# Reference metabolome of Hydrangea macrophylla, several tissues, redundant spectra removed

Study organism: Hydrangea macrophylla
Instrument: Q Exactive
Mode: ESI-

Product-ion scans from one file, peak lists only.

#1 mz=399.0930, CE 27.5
54.9954, 2% / 72.9918, 2% / 81.9721, 2% /
85.0284, 4% / 89.0230, 5% / 93.0330, 3% /
108.0207, 4% / 113.0229, 2% / 127.0021, 3% /
135.0444, 2% / 153.8043, 2% / 174.9734, 3% /
176.0106, 77% / 191.0342, 100% / 192.0377, 4% /
205.9852, 4% / 221.0076, 4%

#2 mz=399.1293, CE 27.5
57.0331, 5% / 59.0125, 21% / 67.0177, 6% /
68.9969, 8% / 69.0332, 6% / 69.9160, 7% /
71.0125, 37% / 83.0125, 4% / 85.0282, 45% /
87.0075, 16% / 89.0230, 5% / 91.0540, 77% /
95.0127, 10% / 101.0231, 4% / 103.0024, 4% /
111.0076, 8% / 113.0232, 58% / 117.0334, 17% /
129.0181, 5% / 135.0441, 69% / 139.0023, 5% /
171.1006, 4% / 191.0552, 5% / 205.0708, 19% /
249.0617, 10% / 263.0769, 50% / 281.0876, 100% /
399.1284, 52%

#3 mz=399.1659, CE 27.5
57.0332, 5% / 59.0125, 46% / 71.0125, 47% /
72.9918, 20% / 73.0283, 7% / 75.0076, 12% /
85.0282, 25% / 87.0074, 20% / 89.0231, 29% /
99.0075, 20% / 101.0232, 22% / 103.0027, 8% /
105.0181, 26% / 113.0232, 19% / 113.0596, 6% /
119.0339, 13% / 135.0290, 8% / 160.0887, 8% /
161.0962, 6% / 171.1021, 7% / 175.0242, 5% /
175.1120, 17% / 179.1070, 7% / 191.0554, 18% /
193.0346, 32% / 219.1019, 35% / 223.1330, 9% /
399.1663, 100%

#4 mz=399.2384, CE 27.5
55.0176, 7% / 57.0333, 6% / 58.0047, 3% /
59.0125, 51% / 69.0332, 2% / 71.0125, 100% /
72.9917, 4% / 73.0281, 30% / 83.0126, 16% /
85.0282, 42% / 87.0075, 5% / 89.0231, 30% /
95.0125, 8% / 99.0076, 13% / 101.0232, 75% /
111.0075, 3% / 113.0233, 42% / 119.0338, 16% /
125.0234, 3% / 143.0341, 4% / 159.0290, 7% /
161.0446, 30% / 191.0553, 4% / 205.0347, 2% /
399.2383, 32%

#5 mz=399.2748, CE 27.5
59.0125, 100% / 71.0126, 3% / 84.0205, 2% /
101.0232, 4% / 171.1019, 5% / 191.0551, 4% /
225.1490, 2% / 341.2325, 10%

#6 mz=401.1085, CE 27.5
55.0175, 4% / 57.0333, 2% / 59.0125, 13% /
69.0332, 100% / 71.0125, 12% / 72.9917, 3% /
73.0282, 10% / 85.0282, 5% / 87.0075, 4% /
89.0231, 5% / 95.0128, 3% / 97.0283, 19% /
99.0075, 26% / 101.0233, 5% / 113.0231, 6% /
119.0337, 2% / 141.0185, 9% / 165.0910, 7% /
179.1061, 2% / 185.0083, 55% / 186.0119, 2% /
191.0551, 3% / 203.1063, 3% / 215.0919, 6% /
221.1178, 11% / 401.1078, 19%

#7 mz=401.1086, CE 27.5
59.0125, 12% / 68.9969, 4% / 71.0125, 9% /
85.0281, 5% / 87.0076, 2% / 89.0232, 7% /
93.0333, 47% / 95.0127, 7% / 101.0233, 12% /
113.0232, 5% / 119.0338, 2% / 123.0440, 9% /
135.0440, 2% / 137.0234, 100% / 138.0268, 3% /
151.0392, 2% / 155.0341, 16% / 161.0235, 3% /
221.0450, 27% / 263.0771, 5% / 401.1078, 9%

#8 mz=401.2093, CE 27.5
59.0123, 21% / 62.0494, 5% / 64.0219, 6% /
71.0124, 17% / 85.0281, 8% / 101.0232, 9% /
108.8980, 8% / 121.0283, 100% / 135.0444, 9% /
145.0647, 7% / 161.0229, 8% / 181.0649, 8% /
191.0560, 8% / 199.1333, 12% / 269.1011, 11% /
275.0393, 5% / 284.1205, 8% / 303.0274, 18% /
313.0710, 26% / 329.1728, 7% / 343.0595, 7% /
357.0582, 11% / 366.0226, 6%

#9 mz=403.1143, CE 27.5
59.0125, 16% / 71.0125, 10% / 122.0603, 11% /
132.0444, 22% / 158.0234, 9% / 160.0392, 13% /
176.0340, 12% / 190.0500, 24% / 191.0548, 9% /
215.1183, 7% / 224.0945, 16% / 227.0824, 7% /
239.1182, 34% / 240.1045, 7% / 241.0977, 13% /
253.0612, 29% / 255.1145, 8% / 267.0775, 11% /
268.0854, 11% / 281.0933, 8% / 283.1085, 77% /
306.0732, 8% / 309.0878, 20% / 327.0983, 100% /
328.1016, 10% / 371.0880, 71% / 372.0914, 8% /
403.1138, 49%

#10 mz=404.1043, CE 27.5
61.9870, 100% / 191.0551, 2%

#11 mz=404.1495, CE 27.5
58.0284, 12% / 59.0125, 13% / 71.0125, 13% /
72.9919, 7% / 74.0235, 23% / 86.0235, 8% /
87.0552, 7% / 89.0232, 6% / 99.0552, 19% /
101.0233, 6% / 102.0549, 5% / 128.0342, 57% /
141.0662, 5% / 143.0452, 72% / 146.0447, 8% /
153.0661, 5% / 160.0064, 23% / 166.0977, 4% /
167.0455, 6% / 177.0331, 8% / 179.0452, 14% /
191.0554, 5% / 210.0878, 16% / 254.0776, 23% /
272.0884, 38% / 288.0651, 13% / 306.0764, 100% /
307.0791, 5%

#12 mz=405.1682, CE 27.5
59.0126, 100% / 59.9442, 16% / 70.9980, 47% /
71.0125, 44% / 75.0077, 18% / 83.0486, 16% /
89.0231, 31% / 93.0334, 23% / 96.9453, 15% /
111.0438, 15% / 116.0490, 18% / 124.0670, 17% /
135.0448, 21% / 143.0301, 16% / 166.0278, 16% /
191.0553, 23% / 266.8098, 18% / 311.1028, 27% /
329.1043, 45% / 373.0938, 52% / 405.1672, 53%

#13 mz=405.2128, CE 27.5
55.0176, 2% / 57.0333, 2% / 58.0046, 1% /
59.0125, 48% / 71.0125, 28% / 72.9918, 3% /
73.0281, 5% / 83.0125, 3% / 85.0282, 11% /
85.0646, 2% / 87.0075, 3% / 89.0231, 15% /
95.0125, 3% / 99.0076, 4% / 101.0231, 17% /
113.0233, 11% / 119.0338, 6% / 141.0910, 24% /
147.0652, 2% / 155.1430, 5% / 161.0449, 3% /
181.1592, 4% / 187.0760, 2% / 191.0557, 3% /
199.1332, 16% / 225.1488, 7% / 345.1917, 6% /
405.2135, 100%

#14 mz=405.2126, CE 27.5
59.0125, 77% / 71.0125, 61% / 72.9917, 5% /
73.0281, 4% / 78.9577, 4% / 83.0125, 3% /
85.0282, 10% / 89.0231, 39% / 90.9846, 3% /
101.0232, 24% / 113.0233, 15% / 119.0338, 16% /
120.9954, 9% / 153.1277, 5% / 179.0551, 5% /
191.0554, 5% / 197.0721, 5% / 198.0784, 4% /
199.1334, 5% / 209.1078, 5% / 227.1185, 11% /
255.1138, 19% / 285.1243, 63% / 286.1279, 4% /
308.0521, 3% / 317.1496, 17% / 329.1139, 18% /
405.2122, 100%

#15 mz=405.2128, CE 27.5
55.0175, 1% / 57.0333, 2% / 58.0046, 1% /
59.0125, 21% / 71.0125, 17% / 72.9917, 1% /
73.0282, 4% / 83.0125, 2% / 85.0282, 5% /
87.0075, 1% / 87.0438, 2% / 89.0232, 8% /
93.0334, 2% / 95.0125, 1% / 99.0075, 1% /
101.0233, 10% / 101.0592, 1% / 113.0233, 5% /
119.0338, 3% / 139.1117, 1% / 161.0445, 1% /
197.1540, 2% / 225.1488, 6% / 235.0818, 1% /
243.1598, 21% / 244.1635, 1% / 387.2032, 2% /
405.2126, 100%

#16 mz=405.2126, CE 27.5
55.0174, 2% / 57.0330, 2% / 59.0125, 31% /
69.0332, 4% / 71.0125, 23% / 72.9916, 4% /
73.0282, 5% / 83.0126, 3% / 85.0282, 10% /
85.0645, 3% / 87.0073, 2% / 89.0231, 13% /
95.0126, 3% / 99.0076, 6% / 101.0232, 17% /
113.0232, 8% / 119.0340, 6% / 129.0178, 2% /
133.0284, 2% / 155.1434, 7% / 181.1591, 4% /
191.0551, 2% / 199.1331, 16% / 225.1485, 3% /
233.0811, 2% / 243.1952, 2% / 308.0526, 2% /
405.2113, 100%

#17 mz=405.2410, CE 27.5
59.0126, 17% / 71.0125, 3% / 75.0074, 14% /
90.1022, 3% / 92.9267, 4% / 94.9238, 100% /
150.8977, 3% / 151.1110, 3% / 152.9944, 3% /
165.1273, 4% / 181.1224, 4% / 209.1176, 13% /
245.1896, 4% / 283.0864, 8% / 289.1830, 3% /
291.1962, 12% / 307.1907, 5% / 309.2062, 9% /
331.1880, 13% / 367.1652, 10% / 369.1581, 6% /
387.2504, 6%

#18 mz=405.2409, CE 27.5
59.0124, 100% / 70.0526, 56% / 71.0128, 23% /
72.9918, 14% / 89.0231, 23% / 94.9236, 28% /
96.9588, 11% / 101.0234, 20% / 249.1115, 12% /
277.1752, 12% / 347.1826, 52% / 369.1629, 15%

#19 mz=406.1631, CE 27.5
59.0124, 15% / 61.9870, 87% / 71.0126, 8% /
75.0079, 4% / 78.9578, 59% / 96.9210, 14% /
96.9590, 5% / 151.9260, 3% / 241.0025, 9% /
298.0735, 100% / 317.1868, 6% / 346.1397, 6% /
386.7974, 4% / 406.1626, 15%

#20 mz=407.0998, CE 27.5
57.0334, 2% / 59.0124, 5% / 69.0334, 1% /
71.0126, 4% / 72.9916, 1% / 75.0076, 8% /
85.0280, 2% / 87.0076, 1% / 89.0233, 3% /
93.0335, 3% / 99.0076, 1% / 101.0230, 2% /
103.0026, 5% / 111.0076, 16% / 111.0443, 1% /
112.9865, 2% / 113.0231, 2% / 115.0028, 3% /
142.9975, 2% / 173.0445, 2% / 179.0553, 1% /
191.0556, 2% / 199.0415, 5% / 217.0518, 14% /
233.0462, 2% / 289.0364, 8% / 371.1206, 3% /
407.1013, 100%

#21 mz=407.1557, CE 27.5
59.0125, 51% / 68.9966, 5% / 70.9387, 5% /
71.0126, 31% / 85.0281, 26% / 87.0074, 9% /
89.0232, 16% / 95.0126, 7% / 99.0804, 28% /
101.0231, 16% / 111.0076, 8% / 113.0233, 28% /
129.0187, 5% / 133.0648, 16% / 134.0363, 8% /
136.0156, 15% / 143.0704, 98% / 144.0736, 8% /
149.0229, 6% / 150.0311, 9% / 151.0390, 27% /
165.0545, 12% / 165.0911, 7% / 191.0555, 5% /
263.0772, 31% / 347.1695, 5% / 359.1129, 6% /
407.1559, 100%

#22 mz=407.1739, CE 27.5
59.0125, 12% / 71.0125, 18% / 72.9917, 5% /
75.0074, 9% / 78.9577, 3% / 96.9589, 4% /
96.9683, 4% / 189.9786, 4% / 201.9791, 2% /
236.1026, 2% / 241.0024, 15% / 255.0177, 3% /
259.9855, 9% / 269.0350, 12% / 283.0497, 2% /
291.1966, 2% / 298.0733, 68% / 299.0768, 3% /
309.2070, 10% / 312.0888, 100% / 313.0918, 5% /
331.1886, 5% / 338.1035, 5% / 407.1713, 8%

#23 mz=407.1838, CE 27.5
57.0333, 7% / 59.0125, 100% / 70.9253, 14% /
71.0127, 26% / 73.0281, 7% / 85.0283, 19% /
87.0075, 9% / 89.0232, 11% / 93.0333, 17% /
101.0232, 16% / 113.0231, 10% / 131.0341, 27% /
133.0285, 10% / 134.0365, 16% / 135.0442, 22% /
137.0237, 7% / 149.0443, 12% / 161.0230, 16% /
173.0450, 13% / 175.0394, 8% / 191.0551, 35% /
219.0299, 11% / 231.1028, 9% / 275.0922, 21% /
310.0670, 8% / 317.1015, 12% / 390.1171, 11% /
407.1835, 12%

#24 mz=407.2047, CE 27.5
59.0123, 15% / 80.9155, 11% / 83.0126, 8% /
99.9243, 11% / 111.0807, 16% / 115.9194, 10% /
123.0437, 8% / 125.0963, 28% / 127.1113, 10% /
137.0960, 8% / 141.0907, 12% / 171.1012, 19% /
193.0840, 19% / 201.1126, 66% / 209.0791, 9% /
213.1128, 31% / 223.0948, 100% / 235.0950, 40% /
241.0924, 13% / 260.1028, 22% / 278.1130, 58% /
289.1805, 12% / 307.1913, 35% / 320.1120, 7% /
325.2014, 99% / 326.2052, 10% / 329.1732, 85% /
347.1820, 31%

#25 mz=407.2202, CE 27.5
59.0123, 2% / 78.9577, 100% / 96.9683, 8% /
152.9948, 87% / 171.0054, 64% / 201.1126, 3%

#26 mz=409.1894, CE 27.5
59.0124, 6% / 71.0125, 9% / 75.0075, 5% /
78.9578, 3% / 201.9788, 2% / 222.0871, 3% /
241.0027, 12% / 259.9847, 4% / 269.0346, 4% /
270.0420, 3% / 298.0732, 100% / 299.0762, 5% /
311.2221, 4% / 312.0890, 17% / 333.2026, 3% /
409.1906, 9%

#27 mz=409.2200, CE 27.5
57.0331, 5% / 59.0124, 5% / 113.0959, 13% /
125.0960, 8% / 127.1116, 8% / 141.0911, 6% /
151.1117, 3% / 155.1070, 4% / 165.0905, 4% /
171.1014, 7% / 183.1006, 3% / 193.0840, 14% /
201.1124, 56% / 209.0799, 7% / 213.1125, 32% /
223.0947, 78% / 224.0979, 5% / 235.0944, 31% /
241.0925, 23% / 249.1105, 7% / 263.2009, 5% /
291.1951, 4% / 309.2071, 9% / 327.2172, 100% /
328.2207, 8% / 331.1888, 49% / 332.1896, 4% /
349.1919, 14%

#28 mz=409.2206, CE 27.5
57.0332, 7% / 59.0125, 8% / 80.9157, 4% /
99.9245, 5% / 113.0961, 15% / 125.0964, 9% /
127.1119, 12% / 141.0909, 7% / 155.1067, 5% /
165.0908, 5% / 171.1021, 7% / 183.1000, 4% /
193.0840, 18% / 201.1125, 64% / 209.0793, 8% /
213.1127, 35% / 223.0949, 92% / 224.0981, 5% /
235.0947, 37% / 241.0929, 24% / 249.1113, 10% /
291.1963, 7% / 309.2074, 10% / 327.2174, 100% /
328.2207, 10% / 331.1887, 55% / 332.1911, 5% /
349.1891, 13%

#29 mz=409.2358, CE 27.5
78.9577, 68% / 96.9684, 5% / 152.9949, 100% /
171.0055, 3% / 255.2324, 2% / 409.2357, 14%

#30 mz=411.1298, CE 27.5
59.0125, 31% / 69.0332, 91% / 71.0125, 19% /
75.0075, 14% / 87.0075, 21% / 89.0231, 24% /
97.0282, 18% / 97.0648, 11% / 99.0075, 21% /
109.0282, 11% / 117.0182, 30% / 133.0285, 15% /
134.0363, 100% / 135.0289, 62% / 135.0441, 25% /
137.0233, 33% / 141.0179, 9% / 151.0390, 13% /
177.0186, 13% / 178.0263, 20% / 185.0085, 60% /
191.0554, 11% / 231.1025, 16% / 249.1128, 14% /
275.0920, 9% / 284.0532, 10% / 293.1028, 19% /
411.1266, 9%

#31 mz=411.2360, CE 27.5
59.0126, 15% / 71.0124, 5% / 99.0804, 7% /
99.9244, 4% / 125.0959, 6% / 127.1115, 5% /
135.0439, 4% / 139.1117, 17% / 161.0232, 4% /
165.1273, 21% / 171.1016, 26% / 173.0447, 4% /
191.0547, 8% / 193.0838, 47% / 211.1331, 23% /
221.1153, 10% / 229.1444, 13% / 231.0996, 14% /
233.1154, 100% / 234.1182, 6% / 249.1092, 13% /
251.1135, 28% / 251.1246, 22% / 329.2329, 73% /
330.2365, 6% / 351.2145, 79% / 352.2183, 9% /
395.2038, 5%

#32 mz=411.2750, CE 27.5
59.0125, 100% / 78.9577, 4% / 152.9949, 4%

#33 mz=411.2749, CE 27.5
59.0125, 100% / 78.9579, 9% / 112.1131, 3% /
143.0203, 3% / 152.9948, 6% / 154.9996, 3% /
248.1153, 3% / 322.0461, 3% / 323.0454, 3%

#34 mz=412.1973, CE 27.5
59.0125, 100% / 69.0332, 13% / 71.0124, 87% /
72.0077, 17% / 72.9920, 15% / 75.0074, 13% /
85.0283, 26% / 87.0075, 47% / 89.0232, 91% /
93.0335, 40% / 101.0233, 62% / 102.0183, 27% /
109.0281, 17% / 113.0232, 24% / 117.0182, 17% /
119.0337, 49% / 123.0441, 18% / 127.0389, 15% /
134.0361, 58% / 135.0285, 20% / 135.0394, 26% /
137.0233, 20% / 137.0957, 32% / 155.0334, 20% /
191.0554, 36% / 250.1450, 14% / 294.1066, 15% /
412.2010, 21%

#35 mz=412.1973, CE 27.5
57.0332, 11% / 59.0125, 100% / 69.0331, 18% /
71.0125, 61% / 73.0280, 12% / 85.0284, 17% /
87.0073, 34% / 89.0232, 57% / 93.0334, 15% /
97.0283, 13% / 101.0231, 52% / 102.0186, 32% /
109.0286, 12% / 113.0232, 17% / 119.0335, 33% /
134.0364, 44% / 135.0288, 25% / 135.0401, 28% /
136.0473, 11% / 137.0960, 18% / 149.0414, 17% /
151.0387, 11% / 161.0441, 11% / 191.0555, 28% /
193.0321, 23% / 232.1059, 13% / 294.1071, 11% /
412.1973, 20%

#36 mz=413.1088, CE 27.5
59.0125, 100% / 69.0330, 2% / 71.0125, 6% /
85.0285, 3% / 87.0075, 2% / 89.0233, 4% /
97.0284, 5% / 101.0229, 3% / 146.9257, 2% /
161.0241, 2% / 176.0108, 27% / 188.0712, 2% /
191.0340, 30% / 191.0549, 5% / 192.0393, 2% /
375.1171, 3% / 377.3011, 2%

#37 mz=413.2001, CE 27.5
57.0332, 4% / 59.0124, 12% / 61.9867, 4% /
71.0124, 5% / 74.9897, 13% / 86.9896, 4% /
87.0074, 7% / 101.0052, 4% / 124.8615, 2% /
137.0963, 3% / 153.0909, 8% / 153.1276, 5% /
182.0772, 4% / 184.0916, 9% / 187.0785, 7% /
195.1387, 3% / 199.1332, 2% / 216.0818, 8% /
233.1142, 4% / 247.2059, 10% / 247.2957, 2% /
273.1865, 3% / 291.1963, 34% / 292.1990, 3% /
293.2118, 5% / 325.1840, 100% / 326.1873, 6% /
413.1997, 87%

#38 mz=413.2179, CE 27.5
55.0176, 2% / 57.0332, 6% / 59.0125, 18% /
69.0333, 5% / 71.0125, 25% / 72.9917, 2% /
73.0282, 7% / 83.0126, 5% / 85.0282, 15% /
89.0232, 6% / 95.0126, 2% / 99.0075, 4% /
99.0439, 7% / 101.0232, 15% / 113.0232, 9% /
161.0446, 2% / 235.1697, 10% / 251.1648, 77% /
252.1683, 5% / 413.2176, 100%

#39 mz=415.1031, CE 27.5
59.0125, 7% / 71.0126, 5% / 85.0282, 2% /
89.0230, 3% / 101.0232, 3% / 113.0231, 2% /
136.0153, 3% / 161.0232, 2% / 163.0028, 20% /
179.0343, 3% / 189.0185, 8% / 190.9977, 100% /
191.0553, 2% / 192.0055, 82% / 193.0106, 4% /
194.0578, 3% / 206.0213, 53% / 207.0290, 48% /
208.0321, 3% / 209.0813, 19% / 415.1026, 25%

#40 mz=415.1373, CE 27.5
59.0125, 32% / 63.9733, 5% / 69.0333, 14% /
71.0125, 34% / 72.9917, 100% / 73.0281, 13% /
75.0075, 24% / 85.0283, 15% / 87.0076, 20% /
89.0233, 21% / 93.0338, 6% / 95.0489, 4% /
99.0079, 4% / 101.0234, 18% / 105.0181, 8% /
113.0231, 10% / 119.0336, 6% / 124.0152, 5% /
135.0287, 52% / 137.0230, 5% / 147.0286, 11% /
161.0448, 6% / 164.0467, 6% / 165.0914, 5% /
167.9974, 4% / 179.0703, 9% / 191.0193, 18% /
191.0555, 12%

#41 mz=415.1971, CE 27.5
58.0045, 3% / 59.0125, 100% / 69.0332, 3% /
71.0125, 40% / 72.9916, 3% / 73.0284, 4% /
85.0281, 9% / 87.0072, 6% / 89.0231, 52% /
95.0124, 4% / 99.0434, 2% / 101.0232, 24% /
113.0235, 14% / 119.0339, 20% / 120.9952, 9% /
131.0340, 3% / 143.0339, 5% / 161.0441, 8% /
175.0746, 3% / 179.0548, 10% / 191.0551, 11% /
194.2487, 3% / 253.1435, 4% / 347.0697, 3% /
415.1939, 9%

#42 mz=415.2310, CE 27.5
74.9896, 7% / 77.0053, 74% / 163.1119, 3% /
187.1116, 3% / 337.2169, 100% / 338.2199, 11% /
415.2306, 14%

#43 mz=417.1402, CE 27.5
59.0125, 92% / 71.0125, 81% / 73.0281, 18% /
85.0283, 16% / 87.0073, 8% / 89.0232, 100% /
101.0230, 55% / 103.8735, 8% / 113.0231, 14% /
119.0339, 10% / 131.0338, 29% / 134.0234, 7% /
149.0444, 81% / 161.0599, 7% / 179.0332, 8% /
191.0549, 32% / 211.0763, 9% / 237.1104, 7%

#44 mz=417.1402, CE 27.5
59.0125, 100% / 71.0125, 20% / 72.9918, 3% /
73.0283, 2% / 85.0282, 5% / 87.0075, 2% /
89.0231, 20% / 93.0334, 5% / 101.0232, 9% /
113.0232, 7% / 119.0339, 7% / 173.0445, 2% /
179.0558, 3% / 191.0553, 13% / 211.0764, 2%

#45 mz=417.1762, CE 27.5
57.0332, 5% / 59.0125, 100% / 71.0125, 61% /
72.9918, 6% / 73.0282, 16% / 75.0074, 4% /
83.0124, 5% / 85.0282, 25% / 87.0075, 5% /
89.0232, 13% / 93.0333, 3% / 95.0126, 4% /
99.0076, 8% / 101.0232, 39% / 105.0180, 4% /
113.0232, 26% / 119.0337, 3% / 125.0234, 3% /
139.0753, 33% / 143.0341, 5% / 159.0288, 8% /
161.0445, 80% / 191.0551, 9% / 193.1232, 4% /
195.1019, 9% / 205.0349, 3% / 357.1549, 24% /
417.1771, 9%

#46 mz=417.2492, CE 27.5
55.0176, 6% / 57.0332, 6% / 58.0047, 3% /
59.0125, 49% / 71.0125, 100% / 72.9917, 3% /
73.0282, 25% / 83.0126, 10% / 85.0282, 43% /
87.0074, 4% / 87.0439, 3% / 89.0231, 29% /
95.0126, 8% / 97.0283, 2% / 99.0076, 14% /
101.0232, 61% / 113.0233, 42% / 119.0338, 14% /
125.0232, 2% / 143.0339, 6% / 159.0291, 10% /
161.0446, 52% / 179.0555, 3% / 191.0557, 3% /
255.1966, 2% / 417.2511, 31%

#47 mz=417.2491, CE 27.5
55.0176, 5% / 57.0332, 5% / 58.0047, 3% /
59.0125, 67% / 71.0125, 100% / 72.9918, 4% /
73.0282, 24% / 83.0125, 11% / 85.0282, 36% /
87.0074, 5% / 89.0231, 40% / 95.0125, 8% /
99.0076, 11% / 101.0232, 70% / 113.0232, 43% /
119.0338, 17% / 125.0231, 2% / 131.0339, 2% /
143.0339, 7% / 159.0290, 9% / 161.0446, 50% /
179.0552, 6% / 255.1963, 3% / 417.2502, 44%

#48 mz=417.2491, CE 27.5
55.0176, 8% / 57.0332, 5% / 58.0047, 3% /
59.0125, 87% / 71.0125, 100% / 72.9917, 6% /
73.0282, 25% / 83.0125, 13% / 85.0282, 38% /
87.0076, 5% / 87.0439, 2% / 89.0231, 51% /
95.0126, 6% / 97.0283, 2% / 99.0076, 10% /
101.0232, 83% / 113.0232, 40% / 119.0338, 24% /
125.0237, 2% / 131.0340, 3% / 143.0340, 8% /
149.0452, 2% / 159.0289, 7% / 161.0446, 42% /
179.0550, 9% / 255.1967, 3% / 417.2507, 20%

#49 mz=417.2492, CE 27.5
55.0176, 5% / 57.0333, 5% / 58.0046, 4% /
59.0125, 84% / 71.0125, 100% / 72.9919, 5% /
73.0281, 20% / 83.0126, 9% / 85.0281, 34% /
87.0076, 4% / 87.0438, 2% / 89.0231, 58% /
95.0125, 8% / 99.0075, 10% / 101.0232, 70% /
113.0232, 40% / 119.0338, 23% / 131.0337, 3% /
143.0340, 6% / 159.0290, 7% / 161.0445, 40% /
179.0553, 10% / 255.1954, 4% / 417.2489, 32%

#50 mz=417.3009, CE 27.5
59.0126, 3% / 71.0126, 2% / 71.0490, 1% /
85.0282, 1% / 89.0237, 1% / 121.0284, 3% /
177.0910, 1% / 231.0474, 1% / 233.1176, 1% /
305.1727, 1% / 331.2630, 1% / 353.2849, 2% /
355.2639, 2% / 357.2806, 1% / 371.2939, 2% /
373.3106, 20% / 374.3146, 2% / 387.2889, 1% /
399.2910, 2% / 417.3006, 100%

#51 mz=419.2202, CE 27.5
59.0123, 93% / 66.9630, 25% / 88.9866, 100% /
89.0231, 42% / 93.0331, 37% / 96.9589, 32% /
111.0439, 24% / 135.0432, 34% / 191.0550, 97% /
236.1070, 30% / 260.1026, 91% / 374.1787, 23%
